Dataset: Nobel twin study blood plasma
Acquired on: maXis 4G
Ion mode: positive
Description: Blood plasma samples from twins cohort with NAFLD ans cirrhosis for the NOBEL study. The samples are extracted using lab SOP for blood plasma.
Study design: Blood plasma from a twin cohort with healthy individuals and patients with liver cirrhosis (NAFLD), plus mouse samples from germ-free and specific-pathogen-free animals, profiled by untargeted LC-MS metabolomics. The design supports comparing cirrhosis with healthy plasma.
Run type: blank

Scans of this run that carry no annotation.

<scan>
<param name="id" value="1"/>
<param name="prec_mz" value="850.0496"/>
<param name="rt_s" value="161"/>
<mz_values>808.004 809.000 850.045 248.922 807.853 185.949 427.962 192.927 237.105 386.954 541.034 225.089 405.150 576.915 595.078 657.500 686.374 786.877 192.960 675.984 262.981 719.990 440.098 585.015 354.997 647.077 668.937 807.240 277.925 554.008 711.006 810.027 369.950 469.951 536.958 411.945</mz_values>
<intensity_values>100 22 15 12 9 9 8 7 7 7 7 7 7 6 6 6 6 6 6 6 6 6 6 6 6 5 5 5 5 5 5 5 5 5 5 5</intensity_values>
</scan>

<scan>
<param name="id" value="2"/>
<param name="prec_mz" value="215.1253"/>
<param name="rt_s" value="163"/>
<mz_values>215.127 139.073 101.056 123.083 128.013 128.976 146.051 84.960 157.027 192.966 97.028 133.095 173.974 172.957 174.898 85.103 175.030 197.067 141.082 199.045 93.070 151.942 193.004 129.878</mz_values>
<intensity_values>100 22 17 14 14 14 14 13 13 13 12 12 12 11 11 10 10 10 10 10 9 9 7 6</intensity_values>
</scan>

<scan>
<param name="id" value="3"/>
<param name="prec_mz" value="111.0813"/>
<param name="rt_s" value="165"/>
<mz_values>111.081 96.011 79.019 88.024 87.004 97.029 97.990 82.066 108.020 95.931 106.040 96.886</mz_values>
<intensity_values>100 46 42 41 39 28 18 12 12 11 11 4</intensity_values>
</scan>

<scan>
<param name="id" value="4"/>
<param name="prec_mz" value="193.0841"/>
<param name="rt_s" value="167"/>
<mz_values>193.086 132.007 155.030 150.012 171.011 79.053 178.923 146.068 145.097 97.069 106.992 95.050 107.051 174.995 98.976 138.065 161.071 187.994 99.005 136.047 173.080</mz_values>
<intensity_values>100 12 9 9 9 9 8 8 8 7 7 7 7 6 6 6 6 6 5 4 3</intensity_values>
</scan>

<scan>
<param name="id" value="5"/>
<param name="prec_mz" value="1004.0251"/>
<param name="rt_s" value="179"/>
<mz_values>943.992 944.992 712.228 270.973 943.917 576.317 221.110 259.100 81.096 554.223 979.639 248.930 714.286 745.886 774.506 798.078 830.855 281.116 629.014 292.234 609.986 879.084 249.111 376.723 840.727 927.010 972.311 234.886 527.052 684.352 711.972 488.970 920.912 823.751 606.759 815.707</mz_values>
<intensity_values>100 75 21 17 17 16 14 14 14 14 14 12 12 12 12 12 11 10 10 10 10 10 10 10 9 9 9 9 9 9 9 9 9 8 8 8</intensity_values>
</scan>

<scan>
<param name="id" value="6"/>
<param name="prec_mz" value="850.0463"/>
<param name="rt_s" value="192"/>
<mz_values>808.011 850.043 809.014 583.992 563.969 675.990 808.378 84.027 298.852 308.973 691.973 603.917 215.977 393.044 699.428 153.003 393.920 350.931 548.025 601.509 299.930 319.910 411.933 429.073 569.861 616.855 768.967 371.166 541.091 786.327 480.933 175.987 431.950 514.999 621.902 329.988</mz_values>
<intensity_values>100 32 30 11 7 7 7 7 6 6 6 5 5 5 5 5 5 5 5 5 4 4 4 4 4 4 4 4 4 4 4 4 4 4 4 4</intensity_values>
</scan>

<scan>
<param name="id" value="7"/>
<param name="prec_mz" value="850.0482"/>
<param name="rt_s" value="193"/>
<mz_values>807.999 808.998 675.986 636.976 261.141 772.762 373.949 182.967 480.006 712.106 451.884 152.085 726.909 298.914 531.770 652.985 590.024 643.866 658.919 681.050 701.906 381.048 225.153 245.933 563.973 654.545 357.099 489.954 652.908 175.983 236.963 559.921 770.473 318.872 391.935 666.881</mz_values>
<intensity_values>100 17 12 7 7 6 6 6 6 5 5 5 5 5 5 5 5 5 5 5 5 5 4 4 4 4 4 4 4 4 4 4 4 4 4 4</intensity_values>
</scan>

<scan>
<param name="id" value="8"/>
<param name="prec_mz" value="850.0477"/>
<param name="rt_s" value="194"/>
<mz_values>808.005 850.047 808.993 675.986 819.080 83.024 248.918 503.072 185.948 584.972 232.849 369.081 544.900 269.009 513.936 573.094 696.949 402.917 451.949 593.426 227.923 408.348 454.950 552.994 607.445 702.984 181.053 259.936 761.920 788.783 394.932 450.751 183.961 232.019 249.895 497.076</mz_values>
<intensity_values>100 22 16 14 12 12 11 10 9 9 8 8 8 8 8 8 8 7 7 7 7 7 7 7 7 7 7 7 7 7 6 6 6 6 6 6</intensity_values>
</scan>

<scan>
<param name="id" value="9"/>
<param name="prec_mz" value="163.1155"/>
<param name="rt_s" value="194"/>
<mz_values>139.982 163.115 127.079 79.022 128.050 137.060 84.961 121.014 135.085 146.062 104.009 98.988 122.017 123.000 133.015 119.978 115.948 135.034</mz_values>
<intensity_values>100 79 47 42 37 34 31 28 26 26 25 23 23 22 22 20 15 9</intensity_values>
</scan>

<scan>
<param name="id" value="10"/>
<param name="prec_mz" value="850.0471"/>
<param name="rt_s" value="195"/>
<mz_values>808.001 809.003 850.044 205.926 807.885 357.950 829.884 626.912 661.040 567.865 243.946 775.184 359.943 715.790 500.754 421.836 545.027 430.987 508.757 675.983 694.360 682.930 595.092 87.961 186.928 187.941 535.112 196.943 398.984 563.972 584.945 182.971 229.075 259.945 697.011 493.956</mz_values>
<intensity_values>100 32 21 9 8 6 6 6 6 6 5 5 5 5 5 5 5 5 5 5 5 4 4 4 4 4 4 4 4 4 4 4 4 4 4 4</intensity_values>
</scan>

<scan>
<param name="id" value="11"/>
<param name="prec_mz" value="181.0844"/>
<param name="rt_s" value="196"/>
<mz_values>181.085 109.031 122.059 119.002 164.988 163.132 157.975 152.086 81.070 139.986 162.000 123.046 123.080 177.007 141.958 169.018</mz_values>
<intensity_values>100 19 18 17 13 13 12 11 10 10 10 10 9 9 8 7</intensity_values>
</scan>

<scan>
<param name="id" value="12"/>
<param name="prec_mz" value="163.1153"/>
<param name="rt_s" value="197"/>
<mz_values>163.114 145.104 93.041 121.972 144.029 128.054 75.025 144.996 130.011 140.055 143.097 113.008 84.961 139.979 114.951 156.961</mz_values>
<intensity_values>100 55 30 30 30 27 26 25 24 23 20 20 19 12 7 7</intensity_values>
</scan>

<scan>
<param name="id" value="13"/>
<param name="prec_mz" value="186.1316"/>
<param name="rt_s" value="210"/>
<mz_values>163.114 84.961 162.011 181.126 145.105 127.095 127.077 167.096 125.987 95.014 77.005 100.990 164.039 181.954 149.093 168.990 154.053 105.937 125.095 180.998 139.115 161.038 164.118 95.087 144.992 150.107 143.981 149.135 176.088 134.104 145.958 165.114 110.008 170.075 91.057 121.107</mz_values>
<intensity_values>100 46 39 36 34 31 27 20 19 18 16 16 16 15 15 15 14 14 14 14 13 13 13 12 12 12 12 11 11 11 11 11 11 11 11 11</intensity_values>
</scan>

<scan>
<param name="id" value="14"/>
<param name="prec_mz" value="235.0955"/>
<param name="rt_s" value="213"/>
<mz_values>235.095 209.046 210.930 158.012 212.953 150.044 105.059 195.175 181.026 189.158 163.030 217.101 200.103 133.971 202.244 212.017 216.059 194.015 114.069 102.065 199.005 134.962 199.071 173.108 159.024 161.096 201.059 143.011</mz_values>
<intensity_values>100 14 13 13 12 12 12 12 11 11 11 11 10 10 10 10 9 9 8 8 8 7 7 7 6 6 5 4</intensity_values>
</scan>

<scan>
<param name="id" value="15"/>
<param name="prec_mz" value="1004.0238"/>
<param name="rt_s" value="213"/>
<mz_values>943.987 945.000 532.996 921.435 671.347 712.456 738.408 376.038 719.685 399.836 196.091 680.663 744.852 143.116 401.007 221.115 231.076 844.881 991.918 718.997 854.876 416.020 838.705 83.022 340.020 532.940 572.890 710.020 348.235 672.219 705.070 943.906 440.810 596.888 819.891 197.018</mz_values>
<intensity_values>100 24 15 15 14 14 14 13 11 11 10 10 10 9 9 9 9 9 9 8 8 8 8 8 8 8 8 8 7 7 7 7 7 7 7 7</intensity_values>
</scan>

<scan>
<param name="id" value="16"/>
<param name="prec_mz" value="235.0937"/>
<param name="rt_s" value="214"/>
<mz_values>235.095 143.999 83.022 164.120 149.031 160.006 201.061 105.071 191.205 211.049 228.950 95.084 154.996 175.149 215.024 85.100 98.067 180.115 147.990 177.984 199.076 98.986 194.999 100.882 165.087</mz_values>
<intensity_values>100 13 12 12 11 10 10 9 9 9 8 8 8 7 7 7 7 7 7 7 7 6 6 5 4</intensity_values>
</scan>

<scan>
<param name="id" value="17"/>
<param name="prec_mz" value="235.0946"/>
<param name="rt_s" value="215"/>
<mz_values>235.097 233.066 194.930 164.003 163.958 95.014 183.103 124.036 188.947 143.006 219.212 210.974 175.914</mz_values>
<intensity_values>100 21 21 18 17 16 16 15 14 13 12 11 10</intensity_values>
</scan>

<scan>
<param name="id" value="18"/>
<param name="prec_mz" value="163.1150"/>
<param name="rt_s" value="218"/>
<mz_values>163.115 149.066 145.107 139.979 98.988 121.070 143.063 137.052 93.035 160.051 116.995 86.024 103.057 150.067 75.025 146.995 152.990 117.965 155.001 122.091 102.958</mz_values>
<intensity_values>100 51 44 36 31 27 25 24 22 16 15 15 15 15 14 14 13 12 11 7 6</intensity_values>
</scan>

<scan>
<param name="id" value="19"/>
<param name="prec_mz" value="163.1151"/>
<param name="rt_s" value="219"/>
<mz_values>163.116 84.959 77.011 122.021 145.106 137.054 151.068 75.026 128.106 160.048 123.940 129.041 157.053 140.061 127.093 85.102 146.072 141.059 149.979 102.017 140.035 146.108 115.954 118.018 144.998</mz_values>
<intensity_values>100 32 29 27 26 25 25 24 24 21 20 20 20 20 19 18 18 17 17 16 16 15 14 11 11</intensity_values>
</scan>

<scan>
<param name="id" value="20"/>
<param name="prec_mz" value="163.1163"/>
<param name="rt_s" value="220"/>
<mz_values>163.115 119.047 149.063 137.058 84.960 106.020 126.023 140.069 127.092 160.075 81.946 145.104 153.024 109.019 75.025 134.060 140.047 134.973 139.060 122.017 129.995 135.968 99.057 103.093</mz_values>
<intensity_values>100 44 42 36 32 30 30 30 29 29 27 27 26 26 25 24 24 22 21 17 14 12 10 8</intensity_values>
</scan>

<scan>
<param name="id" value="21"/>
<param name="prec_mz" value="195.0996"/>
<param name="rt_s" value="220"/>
<mz_values>135.046 134.979 152.101 179.083 153.102 173.118 170.977 99.988 118.922 100.991 138.063 154.968 161.145 171.005 113.098 153.184 105.055 169.054 97.990 139.035 93.069 159.027 142.945</mz_values>
<intensity_values>100 88 86 86 79 74 72 71 71 69 69 69 67 67 64 62 53 53 50 50 40 33 31</intensity_values>
</scan>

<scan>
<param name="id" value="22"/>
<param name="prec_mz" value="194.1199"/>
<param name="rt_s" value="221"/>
<mz_values>194.120 141.971 146.999 170.084 152.972 122.049 159.996 176.046 167.949 95.089 128.984 81.069 118.919 98.060 136.047 138.070 168.016 85.947 154.936 112.990 135.042 149.136 169.099 177.048 167.105 98.983 165.083 170.000</mz_values>
<intensity_values>100 19 17 15 14 14 13 12 11 11 10 9 8 8 7 7 7 6 6 6 6 6 5 4 4 3 3 3</intensity_values>
</scan>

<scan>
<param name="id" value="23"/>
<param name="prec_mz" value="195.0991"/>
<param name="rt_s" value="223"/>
<mz_values>195.099 136.064 166.064 191.058 95.084 176.979 98.071 144.990 173.077 178.999 150.009 111.081 119.995 138.067 107.051 180.108 76.928 137.059 179.106 181.976 172.995 133.099 135.044</mz_values>
<intensity_values>100 21 19 19 16 16 15 15 15 15 14 13 13 13 12 12 11 11 11 10 7 6 6</intensity_values>
</scan>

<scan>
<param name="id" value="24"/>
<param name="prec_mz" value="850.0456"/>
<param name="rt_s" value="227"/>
<mz_values>808.007 808.998 850.053 675.979 439.530 736.078 807.911 328.970 395.007 109.010 416.022 448.852 299.928 728.755 166.028 195.094 449.147 318.067 608.115 304.111 523.942 217.960 357.165 622.145 188.212 217.090 395.103 765.870 808.658 227.924 808.287 816.728 155.001 207.138 262.107 359.949</mz_values>
<intensity_values>100 26 25 11 10 10 9 9 9 9 9 8 8 8 8 8 8 8 8 7 7 7 7 7 7 7 7 7 7 6 6 6 6 6 6 6</intensity_values>
</scan>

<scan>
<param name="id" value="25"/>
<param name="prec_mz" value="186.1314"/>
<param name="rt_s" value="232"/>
<mz_values>163.116 84.960 181.117 75.026 132.051 149.072 163.027 184.084 145.017 176.096 109.064 89.043 163.052 123.083 95.016 162.995 167.102 125.986 77.007 133.045 134.962 97.014 154.075 85.029 128.987 149.095 150.064 97.969 102.947 182.131 183.019 128.102 181.016 162.095 171.033 85.962</mz_values>
<intensity_values>100 44 29 22 19 17 17 17 16 16 16 16 15 14 13 13 13 13 12 12 12 12 12 12 12 12 12 11 11 10 10 10 10 10 10 9</intensity_values>
</scan>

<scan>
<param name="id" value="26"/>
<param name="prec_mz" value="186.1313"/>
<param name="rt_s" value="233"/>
<mz_values>163.116 75.027 127.091 84.958 162.104 145.106 164.117 131.033 186.133 144.001 159.974 146.963 153.095 163.033 149.011 138.011 165.003 176.062 116.996 181.131 117.961 151.114 173.117 181.070 181.951 144.960 80.001 169.084 167.110 146.106 101.058</mz_values>
<intensity_values>100 63 45 43 29 23 23 23 21 21 20 19 18 18 17 17 16 16 14 14 13 13 13 13 13 12 12 11 9 8 5</intensity_values>
</scan>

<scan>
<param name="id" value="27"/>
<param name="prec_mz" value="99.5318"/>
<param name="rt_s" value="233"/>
<mz_values>88.025 97.026 85.025 96.011 81.073 87.009 91.879 98.007 84.082 96.967</mz_values>
<intensity_values>100 66 59 45 25 24 22 18 16 16</intensity_values>
</scan>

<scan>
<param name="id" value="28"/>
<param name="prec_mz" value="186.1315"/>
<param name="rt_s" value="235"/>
<mz_values>163.115 181.126 145.105 75.026 77.007 84.960 129.090 100.937 79.021 128.075 139.006 144.991 137.018 157.020 103.076 113.966 147.104 127.099 125.984 163.943 180.126 115.058 77.024 100.974 107.944 78.008 127.961 164.104 115.968 143.998 127.080 181.956 135.008 181.903 181.839 177.065</mz_values>
<intensity_values>100 55 36 33 29 27 25 25 23 21 20 20 19 19 18 18 18 16 15 15 15 14 14 13 13 11 11 11 11 11 10 10 9 9 7 5</intensity_values>
</scan>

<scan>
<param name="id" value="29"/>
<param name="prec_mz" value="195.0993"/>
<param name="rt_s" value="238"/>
<mz_values>161.135 93.072 193.123 136.044 124.991 159.054 154.966 127.074 152.078 109.104 183.010 85.066 185.086 119.018 167.024 98.988 170.983 191.021 173.039</mz_values>
<intensity_values>100 98 90 82 80 78 72 69 69 67 67 63 59 57 57 55 51 49 47</intensity_values>
</scan>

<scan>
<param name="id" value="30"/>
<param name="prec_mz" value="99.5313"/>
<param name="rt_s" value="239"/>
<mz_values>97.030 96.010 79.019 87.000 97.956 80.993 83.086 90.947</mz_values>
<intensity_values>100 87 41 35 35 30 25 23</intensity_values>
</scan>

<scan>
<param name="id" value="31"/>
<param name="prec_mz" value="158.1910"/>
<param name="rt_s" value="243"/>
<mz_values>158.191 114.017 98.986 129.067 130.087 115.955 132.039 143.070 97.058 99.118 139.075 97.983 143.013 117.955 135.982 140.999 140.059 139.116</mz_values>
<intensity_values>100 15 13 13 13 11 10 10 9 9 9 8 8 7 7 6 5 5</intensity_values>
</scan>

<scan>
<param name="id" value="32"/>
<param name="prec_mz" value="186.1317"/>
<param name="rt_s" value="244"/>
<mz_values>163.116 84.958 181.123 145.104 127.095 125.990 123.114 163.001 157.017 163.032 186.134 89.042 157.106 107.087 164.065 153.050 128.950 121.068 94.036 127.045 132.044 143.997 113.960 159.970 128.044 144.921 169.085 135.080 177.013 128.994 177.958 181.949 183.022 77.007 124.085 159.002</mz_values>
<intensity_values>100 44 35 28 26 23 17 16 16 15 15 14 12 12 12 12 11 10 10 9 9 9 9 9 9 9 9 8 8 8 8 8 8 8 8 8</intensity_values>
</scan>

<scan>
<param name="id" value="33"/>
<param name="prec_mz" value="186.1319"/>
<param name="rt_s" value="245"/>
<mz_values>163.116 181.127 84.961 186.130 127.093 145.103 164.063 164.122 169.126 75.027 129.018 83.086 144.999 165.130 109.067 123.118 131.019 151.145 77.005 125.978 103.060 150.063 96.994 142.054 153.097 181.022 118.937 155.980 97.993 102.971 117.983 144.983 148.018 168.065 110.058 165.007</mz_values>
<intensity_values>100 63 51 39 31 21 16 15 13 9 9 9 9 6 6 6 6 6 6 6 6 6 6 6 6 6 5 5 5 5 5 5 5 5 5 5</intensity_values>
</scan>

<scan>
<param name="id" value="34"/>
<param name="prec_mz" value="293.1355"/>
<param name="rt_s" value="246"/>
<mz_values>293.135 199.085 210.960 198.985 160.058 264.133 263.228 165.094 195.989 257.204 129.054 116.069 115.078 269.079 272.062 177.074 248.980 113.986 202.980 229.061 145.105 116.837 290.047 227.013 247.067 243.103 245.070 77.005</mz_values>
<intensity_values>100 17 16 15 15 14 12 11 11 11 11 10 10 10 10 9 9 9 9 9 8 8 8 7 7 6 5 4</intensity_values>
</scan>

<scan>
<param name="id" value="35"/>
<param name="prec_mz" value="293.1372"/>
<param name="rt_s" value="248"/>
<mz_values>293.135 163.074 207.105 273.066 217.079 275.028 235.225 247.087 202.094 265.071 135.994 128.981 183.053 219.063 275.172 200.256 247.119 237.081 235.134 266.923 83.083 170.157 215.074 263.095 291.082 173.129 253.059 268.078 191.107 243.997 250.058 135.116 157.126 204.924 98.065 291.189</mz_values>
<intensity_values>100 27 17 17 14 14 14 14 13 13 12 12 11 11 11 11 11 11 10 10 10 10 10 10 10 10 10 10 9 9 9 8 8 8 8 8</intensity_values>
</scan>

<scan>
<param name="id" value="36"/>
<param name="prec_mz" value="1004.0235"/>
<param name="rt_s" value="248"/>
<mz_values>943.993 871.510 250.110 420.073 386.943 405.075 931.066 657.931 249.057 786.848 517.308 611.897 784.800 924.381 140.067 255.133 383.070 622.188 862.992 201.129 294.966 451.960 654.965 778.903 304.322 363.046 431.011 677.808 725.639 846.824 384.789 861.142 82.944 249.295 506.976 592.044</mz_values>
<intensity_values>100 21 15 14 12 12 11 11 10 10 10 10 10 10 9 9 9 9 9 9 9 9 9 9 9 9 9 9 9 9 8 8 8 8 8 8</intensity_values>
</scan>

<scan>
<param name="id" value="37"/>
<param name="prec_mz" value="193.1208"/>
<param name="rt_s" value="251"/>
<mz_values>168.982 170.066 135.043 171.078 130.980 147.046 160.057 103.004 132.057 140.050 108.051 150.936 166.017 193.124 110.072 107.968 95.088 137.093 80.951 150.129 151.087 109.102 177.133 90.041 167.082 152.960 171.934 137.025 135.083 126.995 98.998 142.052</mz_values>
<intensity_values>100 64 56 55 54 54 54 53 52 51 49 45 45 44 42 41 40 40 39 39 39 36 36 35 35 29 29 28 21 18 14 13</intensity_values>
</scan>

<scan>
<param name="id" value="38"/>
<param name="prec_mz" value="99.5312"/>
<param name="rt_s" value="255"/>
<mz_values>87.005 96.012 97.027 83.088 88.007</mz_values>
<intensity_values>100 75 38 32 29</intensity_values>
</scan>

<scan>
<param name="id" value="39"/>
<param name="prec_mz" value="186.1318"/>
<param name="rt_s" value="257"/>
<mz_values>163.115 145.104 181.128 127.094 84.960 164.119 99.062 153.090 75.027 77.005 181.032 146.104 179.046 123.116 163.003 125.989 137.058 121.072 182.117 149.018 159.039 175.065 145.171 85.066 116.974 167.109 98.985 79.007 80.948 147.038 121.104 164.060 169.095 98.971 113.968 89.046</mz_values>
<intensity_values>100 56 51 36 26 26 18 15 13 12 12 12 11 11 11 9 9 9 9 8 8 8 8 8 7 7 7 7 7 7 7 7 7 6 6 6</intensity_values>
</scan>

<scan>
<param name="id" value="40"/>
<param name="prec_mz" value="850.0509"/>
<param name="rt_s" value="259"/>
<mz_values>808.003 850.053 809.006 245.939 840.719 655.951 522.268 451.960 348.431 227.945 695.989 691.021 316.986 320.083 460.997 109.066 277.821 835.087 458.031 668.867 197.135 675.975 693.072 278.982 370.998 694.961 737.980 83.021 287.981 128.033 308.961 339.942 454.957 543.070 233.134 246.917</mz_values>
<intensity_values>100 22 18 9 8 7 6 6 6 5 5 5 5 5 5 5 5 5 5 4 4 4 4 4 4 4 4 4 4 4 4 4 4 4 4 4</intensity_values>
</scan>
